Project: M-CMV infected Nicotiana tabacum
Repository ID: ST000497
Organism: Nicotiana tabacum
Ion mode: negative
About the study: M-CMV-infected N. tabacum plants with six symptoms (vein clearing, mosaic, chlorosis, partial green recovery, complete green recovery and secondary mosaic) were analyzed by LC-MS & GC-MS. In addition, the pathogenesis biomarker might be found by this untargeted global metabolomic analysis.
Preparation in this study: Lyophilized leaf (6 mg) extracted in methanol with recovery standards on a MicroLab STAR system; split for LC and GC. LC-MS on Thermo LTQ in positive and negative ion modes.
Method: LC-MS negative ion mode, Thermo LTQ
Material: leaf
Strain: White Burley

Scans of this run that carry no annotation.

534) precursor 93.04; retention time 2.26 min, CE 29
mz,intensity
91.73,60
92.73,999

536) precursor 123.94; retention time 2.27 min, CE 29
mz,intensity
59.80,20
61.61,999
78.96,105
79.67,686
81.03,11
90.99,21
91.94,31
92.92,29
103.88,42
104.90,125
106.04,37
123.86,369

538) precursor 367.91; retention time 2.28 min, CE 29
mz,intensity
112.83,19
118.89,22
130.83,25
142.78,22
160.86,34
178.97,999
190.98,16
250.09,40
250.86,96
350.17,791

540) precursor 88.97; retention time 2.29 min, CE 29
mz,intensity
70.90,6
88.73,999

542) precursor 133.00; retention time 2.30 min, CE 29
mz,intensity
114.86,49
132.95,999

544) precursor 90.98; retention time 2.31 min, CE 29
mz,intensity
59.89,3
72.88,1
75.99,2
90.77,999

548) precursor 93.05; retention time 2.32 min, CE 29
mz,intensity
73.89,5
92.75,999

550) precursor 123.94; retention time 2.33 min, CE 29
mz,intensity
59.84,20
60.78,16
61.73,999
78.95,100
79.67,881
90.84,10
91.77,55
92.79,21
96.78,10
103.69,53
104.99,222
105.69,29
123.94,446

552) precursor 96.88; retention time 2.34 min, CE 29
mz,intensity
52.74,26
96.68,999

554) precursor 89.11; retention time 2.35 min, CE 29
mz,intensity
74.73,999
75.98,50

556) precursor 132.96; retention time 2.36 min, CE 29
mz,intensity
101.01,7
114.10,5
114.90,63
132.96,999

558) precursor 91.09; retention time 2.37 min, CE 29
mz,intensity
89.93,122
90.77,999

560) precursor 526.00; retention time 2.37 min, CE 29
mz,intensity
390.20,39
406.11,51
408.01,999
466.14,121
508.12,32

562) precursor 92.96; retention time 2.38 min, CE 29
mz,intensity
63.98,1
73.90,3
76.98,1
92.82,999

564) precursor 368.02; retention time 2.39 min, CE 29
mz,intensity
178.97,76
320.08,13
350.00,999

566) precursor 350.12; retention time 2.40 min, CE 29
mz,intensity
112.81,128
118.93,177
124.87,13
130.89,54
142.07,21
142.83,172
148.90,44
160.74,158
170.03,96
178.83,999

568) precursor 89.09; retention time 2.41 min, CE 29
mz,intensity
87.92,120
88.80,999

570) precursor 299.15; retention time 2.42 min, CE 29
mz,intensity
88.77,391
100.64,186
106.63,28
112.91,472
118.80,656
124.91,73
130.69,181
142.97,591
148.80,81
160.93,343
178.89,999
214.85,26
253.16,35
255.12,28
280.83,21
281.86,19
282.85,48
299.47,35

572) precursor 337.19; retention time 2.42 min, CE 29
mz,intensity
162.89,76
172.91,113
190.95,999
191.99,57

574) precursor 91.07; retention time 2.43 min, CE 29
mz,intensity
59.93,724
71.00,974
72.89,659
76.07,999
76.94,176

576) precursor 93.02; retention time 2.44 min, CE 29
mz,intensity
71.91,1
92.67,999

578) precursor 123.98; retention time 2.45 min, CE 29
mz,intensity
59.75,28
61.66,999
76.85,15
79.21,255
79.82,635
91.78,62
92.83,35
94.79,17
103.88,34
104.94,197
105.92,26
123.92,377

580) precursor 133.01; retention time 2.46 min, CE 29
mz,intensity
86.89,6
88.89,6
114.74,75
132.84,999

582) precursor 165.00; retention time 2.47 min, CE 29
mz,intensity
73.79,146
74.91,189
78.70,613
92.86,202
100.80,176
101.81,378
102.76,203
118.91,105
120.93,459
131.92,93
132.79,281
133.81,128
135.84,194
136.87,999
146.82,750
147.95,144
148.83,546
164.86,455

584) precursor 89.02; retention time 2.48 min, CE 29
mz,intensity
87.75,106
88.70,999

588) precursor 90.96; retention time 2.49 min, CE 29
mz,intensity
58.90,1
90.73,999

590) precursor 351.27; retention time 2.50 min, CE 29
mz,intensity
100.84,11
112.79,96
154.95,24
156.77,17
174.93,43
231.01,73
240.91,24
241.89,22
242.97,22
249.00,999
250.12,116
267.16,35
291.11,25
333.19,257
334.32,52

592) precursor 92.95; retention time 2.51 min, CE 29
mz,intensity
73.90,6
92.79,999

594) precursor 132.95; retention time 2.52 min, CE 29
mz,intensity
100.88,6
101.91,6
113.87,6
114.80,60
132.91,999

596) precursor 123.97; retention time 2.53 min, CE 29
mz,intensity
59.82,49
61.66,999
79.57,775
90.71,11
91.80,35
92.80,42
103.87,150
104.97,165
123.89,424

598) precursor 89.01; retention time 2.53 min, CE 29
mz,intensity
87.75,119
88.74,999

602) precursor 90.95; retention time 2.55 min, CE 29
mz,intensity
72.94,1
75.96,1
88.87,4
90.75,999

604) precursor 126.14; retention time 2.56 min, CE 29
mz,intensity
125.10,170
126.02,999

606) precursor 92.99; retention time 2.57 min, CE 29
mz,intensity
60.93,2
62.94,1
92.71,999

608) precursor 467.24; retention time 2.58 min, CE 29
mz,intensity
239.01,21
240.85,735
241.95,46
256.93,44
409.12,999
410.07,140
448.10,15
449.52,10

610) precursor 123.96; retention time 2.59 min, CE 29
mz,intensity
60.76,14
61.65,999
79.15,178
79.77,519
90.80,12
91.73,85
92.81,18
103.88,51
104.80,165
105.82,38
109.70,14
123.87,816

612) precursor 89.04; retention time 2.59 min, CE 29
mz,intensity
61.07,1
74.73,10
88.75,999

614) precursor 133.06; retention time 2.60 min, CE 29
mz,intensity
88.91,9
100.87,5
114.75,71
132.87,999

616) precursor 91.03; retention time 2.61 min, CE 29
mz,intensity
59.90,4
90.70,999

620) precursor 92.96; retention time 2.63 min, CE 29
mz,intensity
60.93,4
61.95,1
72.96,7
73.91,5
92.77,999

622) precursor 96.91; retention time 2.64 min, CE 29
mz,intensity
52.74,33
96.70,999

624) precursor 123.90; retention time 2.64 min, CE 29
mz,intensity
59.88,34
61.71,999
78.39,37
79.56,804
90.85,16
91.94,73
92.92,32
103.86,42
104.92,147
105.91,46
123.94,417

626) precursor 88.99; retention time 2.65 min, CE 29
mz,intensity
70.88,3
88.77,999

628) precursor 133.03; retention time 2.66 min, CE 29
mz,intensity
114.05,11
114.84,89
132.99,999

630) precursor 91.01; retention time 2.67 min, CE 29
mz,intensity
89.19,25
90.73,999

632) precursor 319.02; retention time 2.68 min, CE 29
mz,intensity
122.88,31
137.89,999
138.99,20
140.01,33
181.84,387
182.91,100
183.87,765
185.04,20
247.01,32
257.13,58
274.98,101
301.09,103
302.22,10
318.70,11

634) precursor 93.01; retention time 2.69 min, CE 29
mz,intensity
91.90,53
92.79,999

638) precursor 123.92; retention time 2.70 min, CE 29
mz,intensity
59.82,55
61.71,999
77.38,12
79.71,857
90.80,18
91.70,65
92.88,20
103.80,71
104.85,174
106.00,16
123.75,389

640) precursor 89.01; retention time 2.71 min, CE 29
mz,intensity
74.80,11
88.75,999

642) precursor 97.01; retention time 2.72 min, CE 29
mz,intensity
52.66,27
96.67,999

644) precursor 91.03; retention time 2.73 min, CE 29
mz,intensity
89.90,132
90.86,999

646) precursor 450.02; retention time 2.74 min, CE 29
mz,intensity
159.03,18
272.02,33
316.07,21
329.92,31
332.10,691
333.09,92
342.13,28
360.06,217
361.20,32
372.19,60
390.21,20
406.23,18
432.14,999
433.20,199

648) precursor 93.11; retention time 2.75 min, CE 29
mz,intensity
73.90,6
92.83,999

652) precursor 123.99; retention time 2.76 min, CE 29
mz,intensity
59.77,49
61.75,999
78.97,121
79.69,544
90.90,47
91.88,36
92.84,46
103.83,51
104.89,142
105.92,22
123.87,425

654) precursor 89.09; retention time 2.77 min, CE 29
mz,intensity
78.10,1
88.69,999

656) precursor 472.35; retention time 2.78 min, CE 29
mz,intensity
228.12,26
325.48,17
326.18,96
454.26,999
455.34,77

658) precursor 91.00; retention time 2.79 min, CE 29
mz,intensity
89.17,14
90.94,999

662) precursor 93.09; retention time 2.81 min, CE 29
mz,intensity
92.78,999

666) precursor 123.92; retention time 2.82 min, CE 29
mz,intensity
59.80,39
61.76,999
79.31,302
79.93,459
91.77,79
92.85,42
95.98,19
103.90,125
104.85,138
105.92,23
123.92,488

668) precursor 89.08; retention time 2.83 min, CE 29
mz,intensity
70.91,4
88.78,999

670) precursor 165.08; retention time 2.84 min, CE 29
mz,intensity
73.72,206
74.85,184
92.89,255
99.81,116
100.85,150
101.83,348
102.69,124
120.74,408
132.10,171
132.92,353
133.87,181
136.02,333
136.78,999
146.90,621
147.99,182
148.91,541
149.92,121
164.95,222

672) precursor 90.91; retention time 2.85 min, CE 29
mz,intensity
59.94,1
90.80,999

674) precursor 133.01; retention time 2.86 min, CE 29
mz,intensity
100.93,6
113.87,7
114.87,94
132.91,999

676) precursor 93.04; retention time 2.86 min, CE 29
mz,intensity
73.90,8
92.79,999

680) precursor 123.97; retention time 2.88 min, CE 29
mz,intensity
59.66,33
61.66,999
77.01,15
78.25,14
79.64,883
90.79,40
91.80,41
92.89,25
94.71,12
103.75,69
104.86,183
105.88,17
123.73,476

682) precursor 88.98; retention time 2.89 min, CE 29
mz,intensity
87.77,112
88.70,999

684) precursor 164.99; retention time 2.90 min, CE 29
mz,intensity
59.69,140
73.72,291
74.78,278
92.79,281
100.88,204
101.94,461
102.93,184
118.96,168
120.91,618
132.77,731
133.97,140
135.93,332
136.87,999
147.03,799
148.13,233
148.82,831
150.01,161
164.97,541

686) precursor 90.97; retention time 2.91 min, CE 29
mz,intensity
59.92,1
75.91,1
90.67,999

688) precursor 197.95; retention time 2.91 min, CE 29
mz,intensity
71.92,15
180.85,999
197.99,74

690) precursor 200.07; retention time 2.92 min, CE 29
mz,intensity
71.76,23
181.24,28
181.94,290
182.88,999
183.97,54
199.95,25

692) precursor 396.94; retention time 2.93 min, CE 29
mz,intensity
181.02,21
197.94,999

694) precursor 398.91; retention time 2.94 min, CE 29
mz,intensity
180.95,12
197.91,999
198.92,525
199.83,514

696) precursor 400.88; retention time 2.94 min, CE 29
mz,intensity
130.80,11
148.99,11
160.90,24
175.09,12
182.97,10
191.10,10
197.96,746
198.99,565
199.93,999
200.84,602
269.05,189
293.20,14

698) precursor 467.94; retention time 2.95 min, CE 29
mz,intensity
180.95,108
197.89,999
